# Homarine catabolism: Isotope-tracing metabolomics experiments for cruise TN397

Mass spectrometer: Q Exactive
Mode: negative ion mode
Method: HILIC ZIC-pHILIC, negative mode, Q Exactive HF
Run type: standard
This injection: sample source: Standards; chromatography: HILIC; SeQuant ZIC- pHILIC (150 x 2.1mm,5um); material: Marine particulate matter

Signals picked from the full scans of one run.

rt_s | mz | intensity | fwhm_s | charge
876 | 156.056 | 6.9e4 | 39 | -
876 | 188.057 | 5.8e4 | 24 | -
876 | 147.030 | 5.3e4 | 18 | -
876 | 132.019 | 5.1e4 | 18 | -
877 | 117.091 | 4.6e4 | 18 | -
878 | 61.001 | 4.4e5 | 9 | -
878 | 66.009 | 3.9e5 | 11 | -
878 | 76.987 | 2.8e5 | 8 | -
878 | 84.027 | 6.9e4 | 67 | -
878 | 115.014 | 6.9e4 | 11 | -
879 | 125.035 | 1.4e5 | 27 | -
879 | 191.057 | 4.8e4 | 42 | -
880 | 122.035 | 3.5e5 | 16 | -
880 | 148.062 | 4.9e4 | 7 | -
880 | 188.094 | 4.2e4 | 11 | -
881 | 206.952 | 1.3e5 | 108 | -
881 | 104.024 | 8.2e4 | 18 | -
881 | 191.093 | 6.6e4 | 10 | -
881 | 225.089 | 5.6e4 | 11 | -
881 | 208.950 | 5.1e4 | 14 | -
881 | 193.073 | 4.8e4 | 33 | -
881 | 176.082 | 4.7e4 | 16 | -
881 | 203.093 | 4.6e4 | 14 | -
881 | 102.988 | 4.4e4 | 47 | -
883 | 142.040 | 5.2e4 | 41 | -
883 | 198.956 | 4.0e4 | 13 | -
884 | 256.236 | 5.2e4 | 18 | -
884 | 199.170 | 4.4e4 | 23 | -
885 | 190.974 | 1.9e5 | 122 | -
886 | 122.035 | 2.7e5 | 5 | -
886 | 134.981 | 1.7e5 | 103 | -
886 | 61.002 | 2.1e5 | 8 | -
886 | 159.030 | 4.4e4 | 24 | -
889 | 61.027 | 8.6e4 | 18 | -
890 | 151.062 | 5.1e4 | 28 | -
890 | 80.011 | 4.6e4 | 13 | -
891 | 61.017 | 1.4e5 | 24 | -
893 | 129.030 | 4.7e4 | 85 | -
897 | 116.034 | 4.5e4 | 9 | -
897 | 127.039 | 4.1e4 | 17 | -
898 | 138.937 | 6.0e4 | 20 | -
898 | 82.960 | 5.4e4 | 21 | -
898 | 225.089 | 5.3e4 | 8 | -
898 | 169.051 | 4.6e4 | 16 | -
898 | 148.062 | 4.4e4 | 6 | -
898 | 143.036 | 4.0e4 | 12 | -
898 | 87.044 | 3.4e5 | 123 | -
898 | 268.899 | 4.4e4 | 7 | -
898 | 155.036 | 4.4e4 | 6 | -
898 | 165.041 | 4.0e4 | 15 | -
899 | 122.035 | 4.3e5 | 13 | -
899 | 136.939 | 3.6e5 | 19 | -
899 | 152.917 | 1.1e5 | 18 | -
899 | 61.998 | 1.0e5 | 50 | -
899 | 179.057 | 5.1e4 | 5 | -
899 | 151.039 | 4.3e4 | 22 | -
900 | 194.930 | 1.0e5 | 23 | -
900 | 210.908 | 8.5e4 | 17 | -
900 | 94.992 | 4.2e4 | 18 | -
901 | 216.897 | 5.1e4 | 13 | -
902 | 97.958 | 6.4e4 | 13 | -
902 | 118.941 | 6.0e4 | 20 | -
903 | 98.955 | 2.6e5 | 18 | -
903 | 61.027 | 1.1e5 | 12 | -
903 | 98.966 | 5.7e4 | 18 | -
903 | 176.932 | 4.9e4 | 17 | -
903 | 195.931 | 4.4e4 | 7 | -
906 | 178.062 | 6.4e4 | 18 | -
906 | 252.921 | 5.4e4 | 22 | -
907 | 122.035 | 3.2e5 | 7 | -
907 | 203.094 | 5.4e4 | 26 | -
907 | 107.037 | 4.7e4 | 9 | -
909 | 214.081 | 8.4e4 | 13 | -
909 | 112.014 | 4.5e4 | 11 | -
910 | 94.992 | 4.3e4 | 9 | -
910 | 61.027 | 8.6e4 | 10 | -
910 | 83.993 | 5.9e4 | 37 | -
910 | 85.040 | 4.8e4 | 15 | -
910 | 176.057 | 4.8e4 | 16 | -
910 | 123.030 | 4.7e4 | 7 | -
911 | 131.035 | 4.5e5 | 11 | -
911 | 88.987 | 3.4e5 | 12 | -
911 | 125.035 | 1.3e5 | 29 | -
911 | 203.056 | 5.3e4 | 17 | -
911 | 165.041 | 4.6e4 | 12 | -
912 | 128.967 | 1.1e5 | 9 | -
912 | 216.089 | 9.5e4 | 10 | -
912 | 205.073 | 4.9e4 | 18 | -
912 | 93.045 | 4.4e4 | 9 | -
913 | 94.040 | 5.2e4 | 33 | -
913 | 200.058 | 4.8e4 | 13 | -
913 | 177.041 | 4.6e4 | 14 | -
913 | 121.059 | 4.1e4 | 16 | -
914 | 76.987 | 2.7e5 | 9 | -
914 | 166.975 | 1.5e5 | 10 | -
914 | 225.089 | 5.9e4 | 17 | -
916 | 61.002 | 3.4e5 | 6 | -
916 | 179.057 | 4.5e4 | 6 | -
916 | 125.071 | 4.2e4 | 16 | -
917 | 78.958 | 1.3e5 | 11 | -
917 | 151.051 | 5.2e4 | 15 | -
918 | 61.027 | 1.1e5 | 16 | -
918 | 158.035 | 4.4e4 | 21 | -
919 | 122.035 | 4.4e5 | 12 | -
919 | 107.037 | 7.4e4 | 7 | -
919 | 164.082 | 7.4e4 | 25 | -
919 | 155.036 | 7.0e4 | 13 | -
919 | 169.051 | 6.3e4 | 15 | -
919 | 80.024 | 4.9e4 | 5 | -
919 | 91.039 | 4.8e4 | 11 | -
920 | 116.034 | 4.8e4 | 13 | -
921 | 61.036 | 8.9e4 | 25 | -
921 | 93.028 | 4.5e4 | 18 | -
921 | 133.013 | 4.3e4 | 9 | -
922 | 122.035 | 3.8e5 | 4 | -
922 | 93.045 | 5.1e4 | 15 | -
923 | 159.030 | 4.2e4 | 25 | -
924 | 150.959 | 5.3e4 | 33 | -
925 | 157.012 | 4.3e4 | 8 | -
926 | 122.035 | 3.5e5 | 4 | -
927 | 127.050 | 1.2e5 | 10 | -
927 | 126.030 | 5.0e4 | 23 | -
930 | 85.040 | 5.4e4 | 5 | -
931 | 86.032 | 4.4e4 | 15 | -
932 | 272.924 | 4.2e4 | 8 | -
933 | 111.008 | 4.6e5 | 13 | -
933 | 93.028 | 4.9e4 | 11 | -
933 | 82.048 | 4.0e4 | 5 | -
933 | 61.005 | 5.9e4 | 7 | -
934 | 214.080 | 9.4e4 | 17 | -
935 | 129.091 | 1.6e5 | 112 | -
936 | 87.044 | 3.6e5 | 13 | -
936 | 113.023 | 4.5e4 | 17 | -
937 | 256.237 | 4.8e4 | 14 | -
940 | 122.035 | 4.2e5 | 14 | -
940 | 188.094 | 4.2e4 | 6 | -
941 | 93.020 | 4.4e4 | 11 | -
941 | 162.030 | 4.1e4 | 4 | -
941 | 199.074 | 4.1e4 | 11 | -
941 | 176.046 | 4.0e4 | 4 | -
942 | 111.055 | 3.4e5 | 69 | -
942 | 149.054 | 5.6e4 | 8 | -
942 | 115.014 | 5.5e4 | 29 | -
942 | 204.089 | 5.3e4 | 23 | -
942 | 122.071 | 4.2e4 | 5 | -
942 | 131.044 | 4.2e4 | 11 | -
943 | 165.041 | 4.5e4 | 11 | -
944 | 144.991 | 4.4e4 | 8 | -
944 | 108.044 | 4.4e4 | 10 | -
945 | 149.962 | 5.5e4 | 29 | -
945 | 256.947 | 4.7e4 | 28 | -
945 | 146.024 | 4.2e4 | 6 | -
946 | 214.080 | 7.9e4 | 18 | -
946 | 121.059 | 5.2e4 | 13 | -
946 | 123.038 | 5.1e4 | 8 | -
946 | 93.045 | 4.3e4 | 10 | -
946 | 135.019 | 4.3e4 | 17 | -
947 | 61.002 | 1.4e5 | 8 | -
947 | 213.074 | 8.1e4 | 5 | -
949 | 97.040 | 2.8e5 | 49 | -
949 | 61.017 | 1.1e5 | 21 | -
949 | 94.004 | 1.0e5 | 7 | -
949 | 114.055 | 5.5e4 | 15 | -
949 | 241.085 | 5.3e4 | 10 | -
949 | 239.105 | 4.6e4 | 14 | -
951 | 61.004 | 9.1e4 | 24 | -
952 | 61.036 | 1.0e5 | 38 | -
954 | 164.065 | 6.2e4 | 9 | -
954 | 240.871 | 5.9e4 | 17 | -
954 | 91.039 | 4.4e4 | 19 | -
956 | 191.019 | 4.9e5 | 14 | 1
956 | 208.950 | 5.5e4 | 51 | -
956 | 237.871 | 4.5e4 | 7 | -
957 | 122.035 | 5.0e5 | 9 | -
957 | 138.066 | 2.4e5 | 18 | -
957 | 80.024 | 5.9e4 | 12 | -
957 | 69.016 | 5.0e4 | 8 | -
957 | 217.073 | 4.5e4 | 7 | -
959 | 148.062 | 7.5e4 | 15 | -
959 | 162.030 | 5.9e4 | 26 | -
959 | 176.057 | 5.7e4 | 21 | -
959 | 150.959 | 4.5e4 | 9 | -
961 | 238.870 | 5.6e4 | 6 | -
961 | 188.094 | 5.5e4 | 21 | -
961 | 153.066 | 4.9e4 | 7 | -
961 | 243.100 | 4.5e4 | 14 | -
961 | 170.047 | 4.2e4 | 6 | -
962 | 191.093 | 8.0e4 | 9 | -
962 | 176.082 | 7.2e4 | 18 | -
962 | 201.089 | 5.8e4 | 6 | -
962 | 80.916 | 5.3e4 | 10 | -
962 | 172.070 | 4.8e4 | 17 | -
962 | 199.170 | 4.3e4 | 7 | -
963 | 109.941 | 6.1e4 | 73 | -
963 | 94.037 | 5.4e4 | 19 | -
963 | 215.094 | 4.7e4 | 11 | -
963 | 203.057 | 4.2e4 | 5 | -
964 | 112.014 | 5.7e4 | 43 | -
964 | 108.032 | 5.0e4 | 7 | -
964 | 99.044 | 4.8e4 | 11 | -
965 | 101.060 | 3.2e5 | 577 | -
965 | 210.059 | 1.1e5 | 18 | -
966 | 237.124 | 5.0e4 | 12 | -
967 | 107.043 | 4.8e5 | 26 | 1
967 | 76.987 | 4.4e5 | 22 | -
967 | 137.940 | 1.5e5 | 63 | -
967 | 229.085 | 7.2e4 | 19 | -
967 | 228.070 | 4.7e4 | 8 | -
967 | 190.062 | 4.6e4 | 23 | -
968 | 87.044 | 4.4e5 | 136 | -
968 | 138.019 | 1.2e5 | 88 | -
968 | 143.071 | 6.6e4 | 17 | -
968 | 222.930 | 4.7e4 | 29 | -
969 | 107.037 | 1.2e5 | 29 | -
969 | 93.000 | 7.7e4 | 16 | -
969 | 207.089 | 7.2e4 | 8 | -
969 | 93.028 | 7.1e4 | 24 | -
969 | 107.060 | 5.2e4 | 12 | -
970 | 228.089 | 1.1e5 | 11 | -
970 | 135.019 | 7.5e4 | 19 | -
970 | 154.061 | 7.1e4 | 23 | -
970 | 230.105 | 7.0e4 | 27 | -
970 | 123.030 | 6.9e4 | 18 | -
970 | 93.019 | 6.9e4 | 19 | -
970 | 141.066 | 6.5e4 | 27 | -
970 | 237.089 | 6.0e4 | 15 | -
971 | 161.046 | 2.8e5 | 9 | -
971 | 146.035 | 2.2e5 | 11 | -
971 | 198.078 | 2.1e5 | 14 | -
971 | 61.017 | 1.6e5 | 6 | -
971 | 184.062 | 1.4e5 | 11 | -
971 | 225.089 | 1.3e5 | 16 | -
971 | 169.051 | 1.1e5 | 8 | -
971 | 176.046 | 1.1e5 | 12 | -
971 | 147.056 | 8.9e4 | 15 | -
971 | 137.071 | 8.5e4 | 15 | -
971 | 199.062 | 7.8e4 | 40 | -
971 | 80.024 | 7.5e4 | 13 | -
971 | 243.100 | 6.9e4 | 8 | -
971 | 226.073 | 6.9e4 | 8 | -
971 | 123.067 | 6.4e4 | 8 | -
971 | 137.054 | 6.4e4 | 25 | -
971 | 167.057 | 6.3e4 | 7 | -
972 | 119.024 | 3.2e5 | 11 | -
972 | 158.047 | 1.5e5 | 11 | -
972 | 150.030 | 1.4e5 | 14 | -
972 | 210.078 | 1.3e5 | 7 | -
972 | 143.036 | 8.8e4 | 13 | -
972 | 203.057 | 8.6e4 | 5 | -
972 | 82.960 | 7.9e4 | 42 | -
972 | 96.019 | 7.8e4 | 30 | -
972 | 92.013 | 6.3e4 | 27 | -
972 | 144.020 | 6.2e4 | 21 | -
972 | 255.100 | 6.0e4 | 26 | -
972 | 149.035 | 5.8e4 | 33 | -
973 | 93.033 | 5.0e5 | 217 | -
973 | 111.055 | 4.8e5 | 16 | -
973 | 69.008 | 4.6e5 | 13 | -
973 | 125.035 | 3.8e5 | 10 | -
973 | 76.003 | 3.3e5 | 14 | -
973 | 111.019 | 2.9e5 | 19 | -
973 | 144.056 | 2.9e5 | 12 | -
973 | 84.019 | 2.5e5 | 7 | -
973 | 108.056 | 2.5e5 | 11 | -
973 | 96.056 | 2.3e5 | 28 | -
973 | 94.004 | 2.3e5 | 7 | -
973 | 104.024 | 2.1e5 | 10 | -
973 | 202.073 | 2.1e5 | 7 | -
973 | 135.030 | 2.1e5 | 7 | -
973 | 134.072 | 2.0e5 | 7 | -
973 | 160.062 | 1.9e5 | 7 | -
973 | 133.984 | 1.8e5 | 143 | -
973 | 137.046 | 1.4e5 | 6 | -
973 | 193.073 | 1.3e5 | 6 | -
973 | 213.089 | 1.1e5 | 7 | -
973 | 115.029 | 1.1e5 | 6 | -
973 | 94.040 | 1.0e5 | 16 | -
973 | 205.073 | 1.0e5 | 8 | -
973 | 172.070 | 9.9e4 | 9 | -
973 | 176.057 | 9.5e4 | 7 | -
973 | 93.045 | 8.9e4 | 14 | -
973 | 112.051 | 8.9e4 | 9 | -
973 | 158.072 | 8.8e4 | 36 | -
973 | 188.094 | 8.8e4 | 9 | -
973 | 172.051 | 8.6e4 | 10 | -
973 | 122.071 | 7.8e4 | 24 | -
973 | 68.024 | 7.2e4 | 21 | -
973 | 153.030 | 7.2e4 | 5 | -
973 | 239.105 | 7.0e4 | 20 | -
973 | 141.030 | 6.8e4 | 17 | -
973 | 155.046 | 6.8e4 | 5 | -
973 | 131.044 | 6.7e4 | 44 | -
973 | 160.070 | 6.6e4 | 7 | -
973 | 109.003 | 6.5e4 | 6 | -
973 | 241.084 | 6.4e4 | 9 | -
973 | 218.068 | 6.4e4 | 9 | -
973 | 116.034 | 6.2e4 | 29 | -
973 | 135.039 | 6.0e4 | 10 | -
973 | 100.998 | 6.0e4 | 11 | -
973 | 224.094 | 5.9e4 | 5 | -
973 | 115.050 | 5.4e4 | 4 | -
973 | 199.170 | 5.4e4 | 10 | -
973 | 119.044 | 4.8e4 | 6 | -
973 | 89.980 | 4.8e4 | 7 | -
973 | 158.055 | 4.1e4 | 9 | -
973 | 149.082 | 4.0e4 | 14 | -
974 | 137.035 | 2.8e5 | 19 | -
974 | 172.062 | 2.4e5 | 20 | -
974 | 146.072 | 2.2e5 | 23 | -
974 | 166.062 | 1.8e5 | 16 | -
974 | 120.019 | 1.7e5 | 12 | -
974 | 138.030 | 1.6e5 | 7 | -
974 | 147.030 | 1.5e5 | 8 | -
974 | 72.992 | 1.4e5 | 15 | -
974 | 151.062 | 1.3e5 | 16 | -
974 | 155.036 | 1.0e5 | 13 | -
974 | 196.063 | 1.0e5 | 14 | -
974 | 126.019 | 6.6e4 | 7 | -
974 | 180.077 | 6.2e4 | 62 | -
974 | 99.055 | 4.3e4 | 28 | -
975 | 214.082 | 9.1e4 | 10 | -
975 | 85.003 | 6.5e4 | 28 | -
976 | 156.942 | 4.8e4 | 18 | -
978 | 150.959 | 4.1e4 | 5 | -
979 | 213.074 | 1.1e5 | 11 | -
979 | 127.039 | 4.0e4 | 13 | -
980 | 114.055 | 4.2e4 | 16 | -
981 | 135.944 | 3.7e5 | 72 | -
982 | 228.070 | 5.4e4 | 9 | -
982 | 123.975 | 4.3e4 | 20 | -
983 | 117.091 | 6.1e4 | 8 | -
983 | 141.030 | 4.7e4 | 28 | -
984 | 61.027 | 1.0e5 | 47 | -
984 | 98.966 | 7.1e4 | 13 | -
984 | 211.074 | 7.0e4 | 53 | -
984 | 121.059 | 6.9e4 | 26 | -
984 | 109.051 | 5.0e4 | 7 | -
984 | 134.046 | 4.0e4 | 6 | -
985 | 61.004 | 9.1e4 | 19 | -
985 | 146.046 | 6.0e4 | 25 | -
986 | 170.047 | 4.5e4 | 11 | -
987 | 199.074 | 5.7e4 | 5 | -
987 | 149.035 | 4.4e4 | 9 | -
987 | 134.055 | 4.1e4 | 13 | -
988 | 150.959 | 5.7e4 | 38 | -
988 | 82.048 | 4.6e4 | 22 | -
988 | 160.070 | 4.6e4 | 17 | -
988 | 241.085 | 4.3e4 | 6 | -
988 | 187.073 | 4.2e4 | 15 | -
990 | 214.080 | 9.1e4 | 43 | -
990 | 129.018 | 6.8e4 | 15 | -
990 | 122.024 | 5.1e4 | 10 | -
990 | 232.084 | 4.6e4 | 10 | -
991 | 119.043 | 4.5e4 | 18 | -
991 | 215.094 | 4.3e4 | 13 | -
993 | 118.926 | 5.3e4 | 40 | -
993 | 207.953 | 4.8e4 | 16 | -
993 | 80.916 | 4.4e4 | 7 | -
994 | 242.105 | 4.2e4 | 13 | -
995 | 114.933 | 8.9e4 | 37 | -
995 | 176.082 | 6.5e4 | 38 | -
995 | 230.105 | 6.1e4 | 34 | -
995 | 185.046 | 4.6e4 | 25 | -
995 | 99.044 | 4.1e4 | 10 | -
996 | 61.004 | 6.9e4 | 13 | -
996 | 182.047 | 5.7e4 | 13 | -
996 | 190.062 | 5.5e4 | 6 | -
996 | 68.024 | 5.3e4 | 12 | -
996 | 136.014 | 4.5e4 | 8 | -
997 | 61.027 | 1.1e5 | 25 | -
998 | 61.036 | 9.5e4 | 26 | -
999 | 61.002 | 1.8e5 | 11 | -
999 | 88.039 | 4.1e4 | 5 | -
1000 | 61.017 | 1.6e5 | 7 | -
1000 | 61.004 | 7.5e4 | 9 | -
1000 | 143.071 | 5.8e4 | 48 | -
1000 | 149.962 | 5.7e4 | 72 | -
1000 | 199.170 | 5.0e4 | 6 | -
1002 | 100.985 | 3.0e5 | 4 | -
1002 | 140.965 | 1.6e5 | 17 | -
1002 | 179.057 | 1.3e5 | 13 | -
1002 | 156.942 | 8.9e4 | 10 | -
1002 | 139.062 | 6.8e4 | 17 | -
1002 | 176.046 | 6.1e4 | 38 | -
1002 | 170.047 | 5.7e4 | 43 | -
1002 | 178.073 | 5.5e4 | 19 | -
1002 | 78.918 | 5.4e4 | 14 | -
1002 | 217.073 | 5.3e4 | 22 | -
1002 | 89.980 | 5.0e4 | 15 | -
1002 | 131.061 | 4.6e4 | 7 | -
1002 | 137.071 | 4.4e4 | 26 | -
1002 | 167.057 | 4.3e4 | 14 | -
1002 | 201.089 | 4.1e4 | 7 | -
1003 | 203.057 | 6.2e4 | 27 | -
1003 | 80.024 | 5.6e4 | 27 | -
1003 | 61.007 | 4.9e4 | 10 | -
1004 | 161.093 | 1.1e5 | 19 | -
1004 | 97.003 | 6.4e4 | 43 | -
1004 | 85.003 | 5.7e4 | 18 | -
1004 | 147.056 | 5.7e4 | 32 | -
